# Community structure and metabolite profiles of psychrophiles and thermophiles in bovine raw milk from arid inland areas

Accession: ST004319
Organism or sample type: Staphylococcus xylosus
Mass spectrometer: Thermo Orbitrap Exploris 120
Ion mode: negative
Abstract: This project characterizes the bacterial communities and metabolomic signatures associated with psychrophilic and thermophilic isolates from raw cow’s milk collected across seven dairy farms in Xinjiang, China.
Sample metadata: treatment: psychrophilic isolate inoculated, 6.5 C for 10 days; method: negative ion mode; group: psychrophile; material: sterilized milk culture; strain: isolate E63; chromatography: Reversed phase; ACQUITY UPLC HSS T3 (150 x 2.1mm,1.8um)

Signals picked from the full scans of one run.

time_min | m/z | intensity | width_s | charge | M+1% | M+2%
4.72 | 387.9794 | 5.6e4 | 6 | - | - | -
4.72 | 300.9664 | 4.4e4 | 50 | - | - | -
4.72 | 145.0510 | 4.0e4 | 39 | - | - | -
4.72 | 837.2874 | 4.0e4 | 2 | - | - | -
4.72 | 113.0248 | 3.1e4 | 44 | - | - | -
4.72 | 181.0146 | 3.0e4 | 7 | - | - | -
4.72 | 351.1349 | 2.5e4 | 2 | - | - | -
4.72 | 793.3205 | 2.5e4 | 3 | - | - | -
4.72 | 111.0454 | 2.3e4 | 3 | - | - | -
4.72 | 212.1043 | 2.1e4 | 3 | - | - | -
4.72 | 200.9867 | 1.9e4 | 8 | - | - | -
4.72 | 819.3204 | 1.8e4 | 3 | - | - | -
4.72 | 875.2782 | 1.7e4 | 2 | - | - | -
4.72 | 300.2633 | 1.4e4 | 3 | - | - | -
4.72 | 101.0247 | 1.0e5 | 56 | - | - | -
4.72 | 507.0959 | 3.1e4 | 4 | - | - | -
4.72 | 199.1344 | 1.9e4 | 7 | - | - | -
4.72 | 105.0196 | 1.7e4 | 5 | - | - | -
4.72 | 193.0358 | 1.6e4 | 11 | - | - | -
4.72 | 575.1851 | 1.5e4 | 2 | - | - | -
4.72 | 351.0405 | 1.5e4 | 3 | - | - | -
4.73 | 256.0734 | 1.7e5 | 25 | 1 | 23 | -
4.73 | 177.9035 | 6.9e4 | 71 | - | - | -
4.73 | 310.9896 | 5.2e4 | 19 | - | - | -
4.73 | 303.0043 | 2.5e4 | 92 | - | - | -
4.73 | 102.9337 | 2.1e4 | 3 | - | - | -
4.73 | 274.8907 | 1.9e4 | 7 | - | - | -
4.73 | 166.9989 | 1.9e4 | 5 | - | - | -
4.73 | 114.0564 | 1.8e4 | 12 | - | - | -
4.73 | 183.1030 | 1.8e4 | 3 | - | - | -
4.73 | 145.0146 | 1.8e4 | 24 | - | - | -
4.73 | 341.0460 | 1.6e4 | 2 | - | - | -
4.73 | 201.1135 | 1.4e4 | 3 | - | - | -
4.73 | 369.2403 | 4.0e4 | 2 | - | - | -
4.73 | 246.8870 | 3.8e4 | 28 | - | - | -
4.73 | 164.9276 | 2.3e4 | 32 | - | - | -
4.73 | 373.0077 | 1.7e4 | 3 | - | - | -
4.73 | 241.1450 | 1.7e4 | 5 | - | - | -
4.74 | 176.8953 | 3.9e4 | 62 | - | - | -
4.74 | 429.9811 | 3.2e4 | 18 | - | - | -
4.74 | 133.0510 | 1.7e4 | 4 | - | - | -
4.75 | 705.2996 | 1.0e5 | 2 | 1 | 36 | 11
4.75 | 322.8875 | 2.1e4 | 9 | - | - | -
4.75 | 546.0659 | 1.5e4 | 7 | - | - | -
4.75 | 805.2244 | 1.5e4 | 1 | - | - | -
4.75 | 229.1813 | 1.3e4 | 3 | - | - | -
4.75 | 386.9428 | 1.3e4 | 7 | - | - | -
4.75 | 247.0412 | 1.3e4 | 4 | - | - | -
4.76 | 267.0736 | 2.3e4 | 3 | - | - | -
4.76 | 857.6780 | 1.6e4 | 3 | - | - | -
4.76 | 508.9556 | 1.6e4 | 9 | - | - | -
4.76 | 102.9338 | 1.5e4 | 7 | - | - | -
4.77 | 229.0510 | 3.0e4 | 2 | - | - | -
4.77 | 348.9719 | 2.4e4 | 11 | - | - | -
4.77 | 545.0652 | 2.2e4 | 13 | - | - | -
4.77 | 295.1558 | 2.2e4 | 2 | - | - | -
4.77 | 253.0935 | 1.8e4 | 5 | - | - | -
4.77 | 454.8839 | 1.4e4 | 8 | - | - | -
4.77 | 376.8579 | 2.4e4 | 19 | - | - | -
4.77 | 299.0992 | 2.3e4 | 12 | - | - | -
4.77 | 432.9761 | 2.1e4 | 9 | - | - | -
4.77 | 206.1554 | 1.8e4 | 3 | - | - | -
4.77 | 352.9571 | 1.6e4 | 6 | - | - | -
4.77 | 224.0721 | 1.5e4 | 4 | - | - | -
4.77 | 148.9192 | 1.3e4 | 12 | - | - | -
4.78 | 194.9172 | 2.7e4 | 3 | - | - | -
4.78 | 271.1921 | 2.4e4 | 4 | - | - | -
4.78 | 463.0682 | 1.9e4 | 2 | - | - | -
4.78 | 353.0003 | 1.9e4 | 17 | - | - | -
4.78 | 430.9775 | 1.2e5 | 22 | - | - | -
4.78 | 221.0320 | 4.1e4 | 2 | - | - | -
4.78 | 443.0896 | 4.0e4 | 3 | - | - | -
4.78 | 238.0727 | 2.6e4 | 2 | - | - | -
4.78 | 116.9343 | 2.1e4 | 9 | - | - | -
4.78 | 573.2363 | 1.6e4 | 3 | - | - | -
4.78 | 283.1016 | 1.5e4 | 2 | - | - | -
4.79 | 277.1452 | 1.5e5 | 4 | 1 | 16 | -
4.79 | 543.0153 | 2.4e4 | 2 | - | - | -
4.79 | 343.1555 | 2.0e4 | 3 | - | - | -
4.79 | 377.0705 | 1.7e4 | 3 | - | - | -
4.79 | 587.1109 | 1.6e4 | 5 | - | - | -
4.79 | 290.8945 | 1.4e4 | 5 | - | - | -
4.79 | 506.0859 | 1.3e4 | 3 | - | - | -
4.79 | 239.0679 | 1.0e5 | 2 | - | - | -
4.80 | 309.9924 | 1.0e5 | 24 | - | - | -
4.80 | 651.1229 | 7.2e4 | 2 | 1 | 22 | -
4.80 | 306.9987 | 2.9e4 | 20 | - | - | -
4.80 | 159.9796 | 1.8e4 | 5 | - | - | -
4.80 | 751.0485 | 1.5e4 | 1 | - | - | -
4.80 | 194.0617 | 5.2e4 | 2 | 1 | 17 | -
4.80 | 595.3729 | 3.9e4 | 4 | - | - | -
4.80 | 149.0611 | 2.3e4 | 4 | - | - | -
4.81 | 481.1091 | 1.6e4 | 3 | - | - | -
4.81 | 431.9780 | 4.3e4 | 19 | - | - | -
4.81 | 283.1110 | 2.8e4 | 2 | - | - | -
4.81 | 286.9767 | 2.0e4 | 3 | - | - | -
4.81 | 426.9687 | 1.8e4 | 1 | - | - | -
4.81 | 261.0994 | 1.4e4 | 3 | - | - | -
4.81 | 529.1270 | 1.3e4 | 6 | - | - | -
4.82 | 405.0154 | 1.4e4 | 2 | - | - | -
4.82 | 182.9891 | 1.3e4 | 17 | - | - | -
4.82 | 194.8945 | 2.7e4 | 6 | - | - | -
4.82 | 338.7959 | 1.5e4 | 26 | - | - | -
4.82 | 164.0357 | 1.4e4 | 31 | - | - | -
4.82 | 193.0511 | 1.4e4 | 18 | - | - | -
4.82 | 855.5013 | 1.3e4 | 2 | - | - | -
4.83 | 425.1038 | 5.4e4 | 3 | 1 | 38 | -
4.83 | 333.0233 | 3.7e4 | 19 | - | - | -
4.83 | 539.1464 | 5.1e4 | 2 | 1 | 22 | -
4.83 | 329.2342 | 4.4e4 | 4 | 1 | 36 | -
4.83 | 447.0366 | 3.7e4 | 2 | - | - | -
4.83 | 596.3765 | 1.7e4 | 4 | - | - | -
4.84 | 285.2079 | 6.3e4 | 4 | 1 | 25 | -
4.84 | 501.3237 | 2.2e4 | 2 | - | - | -
4.84 | 114.0200 | 1.6e4 | 12 | - | - | -
4.84 | 194.9181 | 2.5e4 | 2 | - | - | -
4.84 | 147.0303 | 1.5e4 | 35 | - | - | -
4.85 | 202.0879 | 3.4e4 | 3 | - | - | -
4.85 | 327.2186 | 2.1e4 | 3 | - | - | -
4.85 | 194.9247 | 1.6e4 | 9 | - | - | -
4.85 | 387.1489 | 1.5e4 | 2 | - | - | -
4.85 | 215.1658 | 1.7e4 | 4 | - | - | -
4.85 | 156.0670 | 1.5e4 | 14 | - | - | -
4.86 | 271.0619 | 6.8e4 | 2 | 1 | 18 | -
4.86 | 579.0951 | 4.7e4 | 2 | - | - | -
4.86 | 197.9034 | 3.0e4 | 33 | - | - | -
4.86 | 198.9547 | 1.7e4 | 28 | - | - | -
4.86 | 585.1633 | 1.7e4 | 1 | - | - | -
4.86 | 355.2496 | 1.5e4 | 4 | - | - | -
4.86 | 305.1767 | 1.5e4 | 3 | - | - | -
4.86 | 287.1225 | 4.0e4 | 2 | - | - | -
4.86 | 343.2498 | 1.6e4 | 2 | - | - | -
4.86 | 268.8690 | 1.5e4 | 9 | - | - | -
4.86 | 193.9114 | 1.4e4 | 33 | - | - | -
4.87 | 547.2935 | 2.0e4 | 3 | - | - | -
4.87 | 227.1658 | 1.5e4 | 8 | - | - | -
4.87 | 437.2918 | 6.9e4 | 2 | 1 | 28 | -
4.87 | 905.4931 | 4.8e4 | 2 | 1 | 56 | 43
4.87 | 869.5155 | 3.3e4 | 3 | 1 | 57 | -
4.87 | 444.9740 | 2.9e4 | 2 | - | - | -
4.87 | 282.1177 | 1.8e4 | 2 | - | - | -
4.87 | 541.1625 | 1.7e4 | 2 | - | - | -
4.87 | 223.1344 | 1.5e4 | 4 | - | - | -
4.87 | 269.0462 | 1.4e4 | 4 | - | - | -
4.87 | 139.0040 | 1.3e4 | 15 | - | - | -
4.88 | 263.1295 | 6.4e4 | 2 | - | - | -
4.88 | 309.2080 | 2.8e4 | 7 | - | - | -
4.88 | 533.0891 | 2.4e4 | 2 | - | - | -
4.88 | 391.2863 | 1.8e4 | 2 | - | - | -
4.88 | 241.1451 | 1.5e4 | 5 | - | - | -
4.88 | 327.1247 | 1.4e4 | 2 | - | - | -
4.89 | 417.3231 | 7.5e4 | 2 | 1 | 28 | -
4.89 | 337.7974 | 1.5e4 | 14 | - | - | -
4.89 | 353.0144 | 1.6e4 | 5 | - | - | -
4.89 | 402.9298 | 1.4e4 | 4 | - | - | -
4.90 | 313.2392 | 9.6e4 | 4 | 1 | 21 | -
4.90 | 340.7967 | 2.2e4 | 34 | - | - | -
4.90 | 539.1208 | 2.6e4 | 3 | 1 | 25 | -
4.90 | 331.1052 | 1.5e4 | 1 | - | - | -
4.90 | 102.9338 | 1.4e4 | 5 | - | - | -
4.91 | 474.9679 | 1.2e5 | 2 | 1 | 8 | -
4.91 | 177.0560 | 4.4e4 | 3 | - | - | -
4.91 | 346.9752 | 1.5e4 | 2 | - | - | -
4.91 | 149.0611 | 1.5e4 | 2 | - | - | -
4.91 | 249.1502 | 1.6e4 | 2 | - | - | -
4.91 | 241.0335 | 1.4e4 | 36 | - | - | -
4.92 | 213.0959 | 1.2e5 | 2 | - | - | -
4.92 | 791.3365 | 7.5e4 | 3 | 1 | 40 | -
4.92 | 715.1358 | 6.1e4 | 2 | 1 | 21 | -
4.92 | 503.3389 | 4.2e4 | 2 | 1 | 34 | -
4.92 | 202.0514 | 4.0e4 | 2 | - | - | -
4.92 | 235.9541 | 2.2e4 | 25 | - | - | -
4.93 | 374.2556 | 3.4e4 | 2 | 1 | 31 | -
4.93 | 283.1921 | 3.1e4 | 7 | - | - | -
4.93 | 114.9348 | 1.2e5 | 2 | - | - | -
4.93 | 194.9154 | 2.7e4 | 4 | - | - | -
4.93 | 589.3039 | 2.2e4 | 3 | - | - | -
4.93 | 358.0360 | 1.7e4 | 2 | - | - | -
4.94 | 277.1451 | 1.1e5 | 2 | 1 | 20 | -
4.94 | 533.0894 | 3.6e4 | 2 | 1 | 34 | -
4.94 | 194.9174 | 2.8e4 | 7 | - | - | -
4.94 | 645.3402 | 4.7e4 | 2 | 1 | 37 | 35
4.94 | 609.3886 | 4.0e4 | 4 | 1 | 36 | -
4.94 | 497.1620 | 1.5e4 | 2 | - | - | -
4.95 | 327.1245 | 3.6e4 | 2 | - | - | -
4.95 | 593.1397 | 2.6e4 | 2 | - | - | -
4.95 | 212.0567 | 2.4e4 | 2 | - | - | -
4.95 | 339.0403 | 2.0e4 | 2 | - | - | -
4.95 | 553.1367 | 1.7e4 | 1 | - | - | -
4.95 | 545.1219 | 3.6e4 | 2 | - | - | -
4.95 | 296.8301 | 2.3e4 | 15 | - | - | -
4.95 | 535.0690 | 2.2e4 | 2 | - | - | -
4.95 | 180.0307 | 1.4e4 | 2 | - | - | -
4.95 | 575.2879 | 1.4e4 | 2 | - | - | -
4.96 | 357.0410 | 1.2e5 | 2 | 1 | 21 | -
4.96 | 114.9349 | 1.1e5 | 2 | - | - | -
4.96 | 351.1852 | 1.6e4 | 2 | - | - | -
4.96 | 165.0561 | 5.4e4 | 3 | - | - | -
4.96 | 607.0284 | 3.3e4 | 2 | - | - | -
4.96 | 194.8944 | 2.7e4 | 9 | - | - | -
